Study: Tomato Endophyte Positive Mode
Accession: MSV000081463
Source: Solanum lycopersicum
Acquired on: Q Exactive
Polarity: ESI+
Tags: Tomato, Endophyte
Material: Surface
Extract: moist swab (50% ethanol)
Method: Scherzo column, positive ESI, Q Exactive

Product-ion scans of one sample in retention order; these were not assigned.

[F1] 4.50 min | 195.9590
m/z intensité
195.9592 0.055
192.9642 0.032
190.9850 0.030
190.9533 1.000
190.9249 0.026
178.0862 0.026
172.9421 0.593
154.9316 0.048
150.0914 0.025
138.0660 0.022
137.0479 0.033
136.0479 0.085
135.0442 0.031
115.9642 0.021
93.0701 0.082
91.0544 0.022
80.0498 0.023

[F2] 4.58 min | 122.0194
m/z intensité
122.0195 1.000
120.0238 0.018
116.9664 0.204
105.0700 0.016
104.0086 0.014
99.0035 0.039
97.0078 0.400
94.0654 0.015
88.0236 0.018
80.9454 0.018
79.0183 0.023
78.9974 0.049

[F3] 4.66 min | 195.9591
m/z intensité
195.9591 0.048
192.9626 0.027
190.9848 0.036
190.9534 1.000
178.0865 0.030
173.0221 0.022
172.9426 0.581
154.9322 0.049
150.0916 0.028
138.0661 0.029
137.0479 0.030
136.0478 0.072
135.0441 0.031
95.0492 0.025
93.0701 0.079
91.0543 0.025
89.0598 0.026

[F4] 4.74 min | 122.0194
m/z intensité
122.0195 1.000
120.0239 0.013
116.9664 0.203
104.0088 0.019
99.0035 0.046
97.0078 0.387
94.0653 0.015
80.9453 0.017
78.9974 0.042

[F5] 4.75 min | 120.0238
m/z intensité
120.0239 0.964
114.9712 0.041
103.0546 0.034
102.0916 0.132
102.0134 0.049
97.0079 1.000
96.9413 0.036
78.9974 0.102
78.9308 0.055

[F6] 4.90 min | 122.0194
m/z intensité
122.0195 1.000
116.9664 0.197
105.0701 0.012
104.0091 0.012
99.0035 0.045
97.0078 0.396
94.0654 0.015
80.9453 0.030
78.9974 0.049

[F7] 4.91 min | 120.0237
m/z intensité
120.0239 0.895
114.9712 0.040
103.0545 0.025
102.0916 0.142
102.0131 0.041
97.0079 1.000
96.9414 0.042
78.9974 0.114
78.9310 0.042

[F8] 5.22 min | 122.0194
m/z intensité
122.0195 1.000
120.0240 0.012
116.9665 0.190
104.0091 0.014
99.0036 0.038
97.0079 0.356
94.0655 0.018
80.9454 0.026
78.9973 0.046

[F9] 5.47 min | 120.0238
m/z intensité
120.0239 0.957
114.9712 0.041
114.9518 0.023
102.0916 0.138
102.0130 0.052
97.0079 1.000
96.9417 0.041
78.9973 0.105
78.9310 0.048

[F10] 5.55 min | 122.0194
m/z intensité
122.0195 1.000
120.0239 0.022
116.9665 0.202
105.0698 0.014
104.0088 0.021
99.0034 0.045
97.0078 0.422
94.0653 0.014
80.9454 0.022
78.9973 0.038

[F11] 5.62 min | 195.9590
m/z intensité
195.9595 0.051
192.9645 0.034
190.9859 0.027
190.9535 1.000
178.0865 0.030
172.9428 0.594
154.9322 0.054
150.0915 0.021
138.0666 0.030
137.0483 0.030
136.0479 0.083
135.0443 0.025
115.9645 0.030
93.0701 0.087
91.0545 0.023
81.0702 0.022
80.0499 0.029

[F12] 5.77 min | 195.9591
m/z intensité
195.9580 0.058
190.9851 0.046
190.9536 1.000
178.0872 0.031
172.9428 0.595
154.9320 0.053
150.0921 0.024
138.0662 0.049
137.0601 0.021
137.0480 0.043
136.0476 0.079
135.0446 0.024
133.9748 0.024
93.0702 0.070
81.0338 0.022
80.0499 0.022

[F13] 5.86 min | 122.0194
m/z intensité
122.0195 1.000
120.0241 0.019
116.9664 0.215
105.0699 0.012
104.0089 0.016
99.0035 0.043
97.0079 0.376
94.0654 0.015
80.9454 0.021
78.9974 0.044

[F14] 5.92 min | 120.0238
m/z intensité
120.0239 0.993
114.9711 0.047
114.9519 0.025
102.0916 0.139
102.0132 0.057
97.0079 1.000
96.9413 0.051
78.9974 0.129
78.9309 0.065

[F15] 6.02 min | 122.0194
m/z intensité
122.0195 1.000
120.0239 0.012
116.9664 0.203
104.0084 0.023
99.0034 0.046
97.0078 0.422
80.9454 0.019
78.9973 0.039

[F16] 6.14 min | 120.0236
m/z intensité
120.0237 0.989
114.9712 0.043
114.9520 0.025
103.0542 0.033
102.0915 0.146
102.0130 0.041
97.0077 1.000
96.9412 0.059
78.9973 0.106
78.9308 0.043

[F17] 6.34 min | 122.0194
m/z intensité
122.0195 1.000
120.0239 0.021
116.9664 0.200
105.0700 0.013
104.0089 0.020
99.0034 0.053
97.0078 0.394
94.0653 0.018
80.9452 0.026
78.9973 0.038

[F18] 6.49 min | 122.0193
m/z intensité
122.0195 1.000
120.0238 0.015
116.9664 0.206
105.0702 0.020
104.0088 0.019
99.0033 0.038
97.0078 0.352
94.0653 0.013
80.9454 0.017
78.9974 0.047

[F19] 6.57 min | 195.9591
m/z intensité
195.9594 0.042
192.9646 0.023
190.9843 0.037
190.9536 1.000
178.0870 0.032
172.9429 0.616
154.9325 0.052
150.0913 0.025
138.0665 0.031
137.0597 0.021
137.0477 0.036
136.0479 0.084
135.0442 0.037
93.0702 0.066
91.0543 0.020
81.0338 0.021

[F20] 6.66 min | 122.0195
m/z intensité
122.0195 1.000
120.0238 0.021
116.9663 0.216
105.0699 0.018
104.0088 0.015
99.0036 0.050
97.0078 0.392
94.0654 0.021
80.9454 0.027
78.9974 0.046

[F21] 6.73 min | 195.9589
m/z intensité
195.9593 0.060
190.9841 0.033
190.9536 1.000
178.0863 0.024
172.9429 0.592
154.9324 0.073
150.0914 0.026
148.0762 0.026
138.0664 0.038
137.0599 0.028
137.0479 0.057
136.0476 0.100
135.0443 0.039
122.0600 0.025
93.0701 0.086
91.0545 0.045
89.0598 0.025

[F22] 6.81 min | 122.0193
m/z intensité
122.0194 1.000
120.0237 0.019
116.9663 0.197
105.0700 0.017
104.0089 0.020
99.0034 0.044
97.0078 0.371
95.0494 0.008
94.0652 0.009
80.9452 0.025
78.9973 0.042

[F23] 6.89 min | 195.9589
m/z intensité
195.9594 0.043
192.9638 0.022
190.9854 0.028
190.9535 1.000
185.9572 0.023
178.0864 0.031
172.9428 0.588
154.9319 0.058
150.0917 0.022
138.0664 0.032
137.0603 0.021
137.0480 0.041
136.0479 0.090
135.0444 0.035
115.9643 0.025
93.0701 0.078
81.0339 0.022
80.0497 0.021

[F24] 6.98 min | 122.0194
m/z intensité
122.0194 1.000
120.0239 0.017
116.9663 0.262
105.0701 0.016
104.0088 0.014
99.0034 0.058
97.0078 0.362
94.0653 0.020
80.9454 0.026
78.9973 0.046

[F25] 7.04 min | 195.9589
m/z intensité
195.9587 0.065
192.9638 0.026
190.9835 0.029
190.9534 1.000
185.9570 0.024
172.9427 0.556
154.9318 0.054
150.0916 0.029
137.0477 0.047
136.0476 0.068
135.0441 0.032
133.9749 0.025
93.0700 0.064
91.0544 0.025

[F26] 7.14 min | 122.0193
m/z intensité
122.0195 1.000
120.0236 0.020
116.9664 0.230
105.0703 0.008
104.0089 0.008
99.0036 0.038
97.0078 0.380
95.0494 0.008
94.0653 0.021
80.9454 0.009
78.9972 0.041

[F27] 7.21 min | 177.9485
m/z intensité
172.9428 0.030
119.0494 1.000
91.0544 0.503

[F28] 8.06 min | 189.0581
m/z intensité
174.0793 0.053
171.0556 0.112
165.0217 1.000
137.0269 0.030
129.0549 0.035
96.9953 0.102
83.0493 0.049

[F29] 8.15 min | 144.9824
m/z intensité
144.9825 0.038
127.0392 0.072
122.0195 0.846
121.9664 1.000
117.0700 0.025
103.9557 0.069
100.0758 0.076
99.0442 0.331
97.0078 0.146
85.0286 0.040
81.0338 0.029
78.9975 0.021
71.0496 0.075

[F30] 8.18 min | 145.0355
m/z intensité
145.0356 0.025
127.0391 0.077
122.0194 0.896
121.9663 1.000
117.0699 0.031
103.9556 0.071
100.0758 0.085
99.0442 0.333
97.0078 0.156
85.0286 0.039
81.0338 0.034
71.0496 0.083

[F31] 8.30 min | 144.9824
m/z intensité
144.9822 0.043
127.0392 0.060
122.0194 0.765
121.9663 1.000
117.0698 0.025
103.9557 0.073
100.0758 0.077
99.0442 0.282
97.0077 0.125
85.0286 0.030
81.0338 0.023
71.0495 0.073

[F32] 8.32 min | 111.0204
m/z intensité
106.0148 0.047
97.0097 0.714
93.0698 0.033
89.0019 0.029
88.0044 1.000
83.0494 0.095
79.0182 0.022

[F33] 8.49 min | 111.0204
m/z intensité
106.0150 0.050
98.0071 0.022
97.0097 0.788
93.0700 0.027
89.0020 0.026
88.0044 1.000
83.0495 0.054
79.0182 0.032
78.9991 0.020

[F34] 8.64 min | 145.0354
m/z intensité
127.0391 0.045
122.0194 0.645
121.9663 1.000
117.0701 0.024
103.9557 0.070
100.0758 0.072
99.0442 0.193
97.0078 0.119
85.0286 0.025
71.0495 0.050

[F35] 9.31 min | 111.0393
m/z intensité
106.0149 0.033
97.0097 0.661
93.0700 0.022
89.0020 0.024
88.0044 1.000
87.0043 0.046
83.0494 0.030
79.0182 0.024

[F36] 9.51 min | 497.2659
m/z intensité
465.2395 1.000
433.2141 0.551
401.1866 0.609
401.1371 0.038
387.1696 0.028
386.1638 0.215
371.1402 0.144
358.1332 0.127
357.1237 0.029
345.1229 0.037
343.1092 0.123
335.1006 0.062
319.1086 0.034
297.1245 0.033
295.1079 0.401
285.0757 0.073
183.0291 0.137
123.0420 0.042

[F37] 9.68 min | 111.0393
m/z intensité
106.0150 0.028
98.0070 0.021
97.0097 0.635
89.0020 0.028
88.0044 1.000
87.0042 0.083

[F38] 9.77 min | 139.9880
m/z intensité
139.9886 0.057
116.9721 1.000
114.0890 0.023
98.9843 0.020
98.9615 0.065
74.0968 0.277

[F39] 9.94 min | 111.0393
m/z intensité
106.0150 0.031
97.0097 0.645
89.0020 0.031
88.0045 1.000
87.0043 0.088

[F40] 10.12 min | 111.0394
m/z intensité
106.0150 0.025
98.0071 0.021
97.0097 0.619
93.0701 0.021
89.0021 0.022
88.0044 1.000
87.0043 0.069

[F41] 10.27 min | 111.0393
m/z intensité
106.0151 0.029
97.0097 0.577
89.0021 0.023
88.0045 1.000
87.0043 0.077
78.9991 0.026

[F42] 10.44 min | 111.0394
m/z intensité
106.0151 0.028
97.0097 0.645
89.0020 0.028
88.0045 1.000
87.0043 0.069
78.9991 0.021

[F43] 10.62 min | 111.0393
m/z intensité
106.0149 0.033
102.9564 0.020
97.0097 0.627
89.0021 0.022
88.0044 1.000
87.0043 0.066
78.9990 0.024

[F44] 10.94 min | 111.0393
m/z intensité
106.0150 0.029
97.0097 0.654
93.0700 0.022
89.0021 0.028
88.0045 1.000
87.0043 0.065
78.9991 0.022

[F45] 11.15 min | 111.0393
m/z intensité
106.0151 0.032
102.9565 0.021
97.0098 0.642
89.0021 0.029
88.0045 1.000
87.0043 0.059
78.9991 0.021

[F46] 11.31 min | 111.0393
m/z intensité
106.0149 0.029
97.0098 0.631
89.0021 0.024
88.0045 1.000
87.0043 0.056

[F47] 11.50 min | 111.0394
m/z intensité
106.0150 0.030
97.0098 0.626
89.0021 0.026
88.0045 1.000
87.0042 0.045
78.9991 0.022

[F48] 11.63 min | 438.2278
m/z intensité
438.2317 1.000
420.2182 0.769
409.2025 0.030
396.1827 0.022
389.1753 0.127
378.1699 0.030
377.1642 0.020
362.1402 0.067
342.1350 0.023
304.1185 0.022
286.1079 0.057
286.0814 0.048
271.0593 0.061
119.0855 0.045
107.0858 0.026
95.0858 0.026
93.0697 0.044
81.0702 0.057

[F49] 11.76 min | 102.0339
m/z intensité
97.0285 0.022
92.9860 0.023
88.0233 0.543
85.0285 0.032
84.0810 0.022
79.0182 1.000
74.9757 0.065
70.0130 0.145

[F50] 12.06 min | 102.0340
m/z intensité
92.9861 0.025
88.0234 0.539
85.0286 0.038
84.0810 0.032
79.0182 1.000
74.9758 0.081
72.0812 0.029
70.0130 0.135

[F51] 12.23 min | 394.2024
m/z intensité
394.2022 0.605
376.1917 1.000
362.1400 0.050
361.1682 0.537
347.1165 0.038
346.1450 0.065
318.1132 0.227

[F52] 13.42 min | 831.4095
m/z intensité
831.4093 1.000
787.4146 0.115
661.2784 0.481
617.2884 0.028
525.1522 0.018
270.3162 0.015
193.1204 0.315
184.0738 0.081
117.0912 0.087
115.0752 0.013
95.0857 0.022
81.0701 0.026

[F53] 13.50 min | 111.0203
m/z intensité
106.0149 0.036
97.0097 0.687
93.0701 0.040
89.0021 0.029
88.0044 1.000
87.0042 0.098
78.9988 0.023

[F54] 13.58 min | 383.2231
m/z intensité
383.2194 1.000
365.2124 0.235
327.1588 0.133
315.1582 0.142
313.1438 0.274
247.0959 0.175
209.0810 0.618
207.0655 0.298
191.0700 0.216
179.0700 0.115
135.1173 0.128
123.0417 0.198
121.1014 0.140
109.1013 0.189
107.0855 0.178
95.0856 0.261
93.0699 0.139
81.0701 0.161

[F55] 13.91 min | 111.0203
m/z intensité
106.0150 0.038
98.0070 0.022
97.0097 0.667
93.0701 0.031
89.0020 0.022
88.0044 1.000
87.0042 0.100

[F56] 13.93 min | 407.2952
m/z intensité
407.2924 1.000
392.1620 0.117
389.2828 0.202
281.1534 0.200
265.1588 0.279
263.1434 0.126
237.1283 0.343
199.1119 0.488
173.0966 0.135
123.1171 0.133
123.0804 0.116
121.1014 0.172
109.1015 0.205
107.0857 0.126
95.0856 0.273
93.0700 0.141
83.0857 0.275
81.0702 0.186

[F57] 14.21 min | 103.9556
m/z intensité
87.1001 0.134
87.0443 0.177
86.0966 1.000
80.9395 0.028

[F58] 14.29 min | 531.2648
m/z intensité
531.2671 0.124
503.2693 0.248
489.2166 0.043
461.2238 0.034
419.1753 0.044
395.1396 1.000
377.1311 0.033
367.1083 0.033
109.1012 0.030
93.0700 0.040
81.0701 0.031

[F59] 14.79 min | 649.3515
m/z intensité
649.3501 1.000
541.2925 0.905
433.2000 0.081
411.2097 0.077
405.1678 0.384
202.1019 0.080
176.8633 0.060
130.0591 0.068
95.0860 0.074
73.0172 0.054

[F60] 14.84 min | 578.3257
m/z intensité
578.3251 1.000
442.1998 0.862
414.2048 0.045
411.1573 0.314
406.1458 0.024
376.7396 0.024
342.0876 0.029
331.3256 0.023
327.0600 0.027
208.1634 0.023
163.0190 0.023
119.1616 0.023
116.0000 0.026

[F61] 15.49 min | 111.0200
m/z intensité
106.0149 0.022
100.0109 0.021
97.0097 0.574
89.0020 0.023
88.0044 1.000
87.0042 0.037
78.9990 0.021

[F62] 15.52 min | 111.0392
m/z intensité
106.0150 0.046
98.0070 0.024
97.0097 0.722
89.0020 0.029
88.0044 1.000
87.0042 0.043

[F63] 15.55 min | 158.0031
m/z intensité
148.0186 0.038
134.9720 0.033
125.0028 1.000
120.0237 0.024
112.1122 0.022
112.0759 0.033
106.9921 0.310
97.0078 0.744
78.9973 0.082

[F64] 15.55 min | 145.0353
m/z intensité
145.0355 0.044
122.0194 1.000
121.9663 0.673
104.0087 0.020
103.9557 0.053
100.0758 0.055
99.0442 0.041
97.0078 0.181
78.9973 0.023

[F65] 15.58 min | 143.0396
m/z intensité
138.0341 0.029
128.9508 0.031
125.0236 0.027
120.9651 0.024
120.0237 0.662
119.9677 0.027
118.9675 0.073
116.9720 0.037
102.9704 0.023
102.0132 0.049
101.0711 0.030
97.0285 0.056
97.0078 0.304
88.0233 0.652
84.9599 0.057
79.0181 1.000
78.9974 0.036
70.0130 0.129

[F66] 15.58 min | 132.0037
m/z intensité
122.0194 1.000
117.9597 0.067
116.9722 0.031
115.9642 0.148
113.9638 0.059
108.9584 0.048
106.0152 0.026
99.0034 0.568
98.0074 0.161
97.0090 0.365
90.9478 0.104
90.9033 0.049
89.0021 0.197
88.0044 0.405
86.0966 0.069
78.9971 0.023
72.9375 0.131

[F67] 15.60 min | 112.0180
m/z intensité
107.0128 0.042
106.9631 0.056
100.0108 0.025
98.0074 0.709
97.0096 0.060
95.0242 0.022
89.0021 1.000
88.9525 0.112
88.0044 0.098
84.0808 0.022
79.9968 0.021
71.9406 0.042
70.9422 0.141

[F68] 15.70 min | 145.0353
m/z intensité
145.0356 0.042
122.0194 1.000
121.9664 0.193
100.0758 0.024
99.0442 0.064
97.0078 0.171
78.9973 0.022

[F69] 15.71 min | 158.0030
m/z intensité
148.0186 0.039
134.9719 0.033
130.0080 0.021
125.0027 1.000
120.0238 0.025
112.1121 0.026
112.0758 0.031
106.9921 0.333
97.0078 0.743
78.9973 0.093

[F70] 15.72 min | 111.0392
m/z intensité
106.0149 0.042
102.9565 0.020
97.0097 0.696
89.0020 0.027
88.0044 1.000
87.0043 0.076
83.0494 0.040
79.0182 0.039

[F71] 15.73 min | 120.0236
m/z intensité
120.0238 0.785
103.0949 0.021
103.0545 0.024
102.0915 0.187
102.0131 0.044
97.0078 1.000
96.9411 0.046
86.0039 0.021
78.9973 0.104
78.9308 0.047

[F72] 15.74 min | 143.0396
m/z intensité
138.0344 0.032
120.0238 1.000
102.0132 0.048
97.0078 0.444
88.0233 0.085
84.9599 0.032
79.0181 0.148
78.9973 0.053

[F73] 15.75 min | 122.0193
m/z intensité
122.0194 1.000
120.0239 0.020
116.9664 0.080
100.0245 0.034
99.0035 0.047
98.9421 0.038
97.0284 0.029
97.0078 0.417
88.0233 0.498
80.9316 0.055
79.0182 0.805
78.9972 0.049
70.0129 0.116

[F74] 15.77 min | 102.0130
m/z intensité
97.0078 0.920
92.9860 0.024
88.0233 0.520
85.0286 0.038
79.0181 1.000
78.9974 0.099
74.9757 0.075
70.0130 0.144
